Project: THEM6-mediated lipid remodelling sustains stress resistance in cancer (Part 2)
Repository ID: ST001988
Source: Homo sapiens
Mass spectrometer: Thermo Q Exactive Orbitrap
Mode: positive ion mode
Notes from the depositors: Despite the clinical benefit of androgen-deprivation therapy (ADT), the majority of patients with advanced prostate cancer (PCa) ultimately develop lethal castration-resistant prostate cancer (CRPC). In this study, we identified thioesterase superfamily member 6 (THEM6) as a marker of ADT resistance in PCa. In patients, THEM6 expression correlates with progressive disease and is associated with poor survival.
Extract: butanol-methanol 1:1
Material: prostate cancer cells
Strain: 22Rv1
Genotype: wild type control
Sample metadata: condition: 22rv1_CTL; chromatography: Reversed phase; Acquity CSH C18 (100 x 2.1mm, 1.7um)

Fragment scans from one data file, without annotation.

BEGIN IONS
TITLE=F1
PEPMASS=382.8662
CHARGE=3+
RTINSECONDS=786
284.8888 100
164.9300 70
266.8782 42
262.9069 18
142.9482 9
244.8959 6
364.8548 6
346.8452 4
382.8642 2
END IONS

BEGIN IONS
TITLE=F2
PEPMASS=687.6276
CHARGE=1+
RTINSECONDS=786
687.6290 100
59.0494 16
473.4624 12
402.4875 9
476.3716 8
133.0861 8
361.8697 8
141.8191 7
80.0274 7
END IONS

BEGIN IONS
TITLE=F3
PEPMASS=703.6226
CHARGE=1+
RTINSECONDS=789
703.6215 100
91.3667 19
289.0175 7
226.4358 6
57.8123 6
97.4378 5
135.0110 5
83.5093 5
74.8563 5
72.8301 5
83.4104 5
91.7731 5
54.2480 4
END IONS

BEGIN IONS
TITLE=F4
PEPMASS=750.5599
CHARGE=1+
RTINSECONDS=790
88.1122 100
197.8388 2
295.2566 2
78.0477 2
742.4892 2
END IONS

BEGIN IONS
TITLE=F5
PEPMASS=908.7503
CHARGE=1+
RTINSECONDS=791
197.0808 100
239.2207 70
434.8246 66
435.9355 63
END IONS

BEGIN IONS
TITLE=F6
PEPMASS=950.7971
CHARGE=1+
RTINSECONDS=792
88.1121 100
148.1721 3
126.8956 3
99.9992 3
END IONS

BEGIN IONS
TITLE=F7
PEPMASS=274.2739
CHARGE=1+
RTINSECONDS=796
274.2740 100
91.3744 4
END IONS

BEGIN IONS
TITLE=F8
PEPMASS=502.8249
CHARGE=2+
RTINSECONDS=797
386.8373 100
404.8479 88
284.8889 67
88.1121 46
368.8269 25
164.9302 24
266.8784 19
306.8700 13
382.8632 4
974.1826 4
457.0407 3
224.2152 3
154.9598 3
95.3582 2
END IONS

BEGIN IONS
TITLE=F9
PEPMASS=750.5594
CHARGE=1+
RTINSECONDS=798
88.1121 100
211.9918 2
END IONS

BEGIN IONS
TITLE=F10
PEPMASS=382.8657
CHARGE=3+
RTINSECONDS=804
284.8886 100
164.9299 65
266.8780 44
262.9066 20
142.9480 9
244.8964 7
364.8551 6
346.8450 4
382.8651 3
END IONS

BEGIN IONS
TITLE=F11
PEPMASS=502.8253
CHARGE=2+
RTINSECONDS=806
386.8370 100
404.8476 80
284.8889 60
164.9298 26
368.8271 23
88.1121 21
266.8773 21
306.8714 13
386.7867 3
382.8658 3
262.9067 2
END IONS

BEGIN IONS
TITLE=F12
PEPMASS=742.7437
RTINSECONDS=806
528.7783 100
546.7909 62
510.7638 43
732.4145 11
426.8288 11
59.0494 11
615.8413 11
658.1624 10
83.0909 8
190.0671 8
END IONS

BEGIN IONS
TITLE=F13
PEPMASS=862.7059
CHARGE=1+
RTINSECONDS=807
88.1121 100
196.0969 95
862.6985 30
820.2654 11
550.7606 10
381.7260 10
358.7466 9
742.4678 9
193.9801 8
267.9275 8
END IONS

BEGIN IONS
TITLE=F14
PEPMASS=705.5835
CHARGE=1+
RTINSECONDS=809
705.5826 100
59.0494 2
652.4267 2
453.2239 2
142.9485 1
405.3235 1
84.0847 1
END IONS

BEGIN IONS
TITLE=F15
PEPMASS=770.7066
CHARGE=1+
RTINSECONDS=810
88.1122 100
END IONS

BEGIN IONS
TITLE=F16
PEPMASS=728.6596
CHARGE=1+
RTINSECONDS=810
569.1545 100
202.0139 100
515.5195 98
290.7076 94
709.2297 92
59.0495 91
110.0569 78
461.4585 76
END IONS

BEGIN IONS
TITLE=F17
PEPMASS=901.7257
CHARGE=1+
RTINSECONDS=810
901.7253 100
621.4850 19
475.9970 10
545.3661 10
349.9317 9
305.3305 8
124.8984 8
134.9146 7
END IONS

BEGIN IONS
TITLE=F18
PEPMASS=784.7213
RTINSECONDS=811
102.1278 100
85.1011 5
260.8835 3
740.9556 2
614.4427 2
165.1007 2
59.0494 2
END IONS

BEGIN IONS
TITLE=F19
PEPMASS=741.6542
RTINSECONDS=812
59.0608 100
590.1953 4
60.0811 4
457.2184 4
462.8540 4
719.0903 4
85.0498 3
161.0307 3
END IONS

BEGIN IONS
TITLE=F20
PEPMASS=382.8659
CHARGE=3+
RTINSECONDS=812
284.8887 100
164.9301 64
266.8782 43
262.9068 20
142.9482 10
244.8959 6
364.8543 6
346.8448 4
382.8641 3
END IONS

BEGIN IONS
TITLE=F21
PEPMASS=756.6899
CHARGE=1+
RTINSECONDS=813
74.0965 100
317.0515 8
91.3630 7
59.4575 6
END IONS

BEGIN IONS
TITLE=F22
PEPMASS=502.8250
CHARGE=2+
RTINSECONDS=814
386.8365 100
404.8474 85
284.8888 55
88.1121 40
266.8786 22
368.8257 22
164.9303 19
306.8719 16
994.6028 2
938.4677 2
185.8605 2
923.7597 2
718.1065 2
108.0602 2
END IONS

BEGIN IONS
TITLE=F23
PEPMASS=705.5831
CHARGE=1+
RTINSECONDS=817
705.5829 100
496.5454 3
138.8430 3
377.0530 3
END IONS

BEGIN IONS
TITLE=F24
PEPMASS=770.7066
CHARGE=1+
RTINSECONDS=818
88.1121 100
432.1462 4
291.0710 3
372.9956 3
67.9960 3
164.8715 3
END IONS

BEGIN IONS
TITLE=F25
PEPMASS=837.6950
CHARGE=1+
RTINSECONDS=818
837.6943 100
806.1305 9
555.0897 8
159.1604 7
END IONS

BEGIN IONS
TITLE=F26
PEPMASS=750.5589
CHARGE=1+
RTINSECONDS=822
88.1122 100
359.8595 2
END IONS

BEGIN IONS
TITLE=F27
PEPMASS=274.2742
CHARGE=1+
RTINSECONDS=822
274.2740 100
91.3671 4
END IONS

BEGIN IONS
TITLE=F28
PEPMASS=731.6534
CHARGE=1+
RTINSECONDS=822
731.6552 100
283.8177 9
387.8823 9
312.8964 9
125.9870 8
66.0169 6
END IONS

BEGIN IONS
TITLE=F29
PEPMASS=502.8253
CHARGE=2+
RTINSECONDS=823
386.8372 100
404.8477 79
284.8889 59
164.9300 30
368.8256 26
88.1123 24
266.8781 19
306.8706 12
262.9070 3
382.8672 2
END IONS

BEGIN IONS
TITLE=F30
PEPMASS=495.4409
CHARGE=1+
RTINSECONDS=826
495.4386 100
71.0856 27
57.0704 19
158.9879 18
195.1460 17
87.9263 17
END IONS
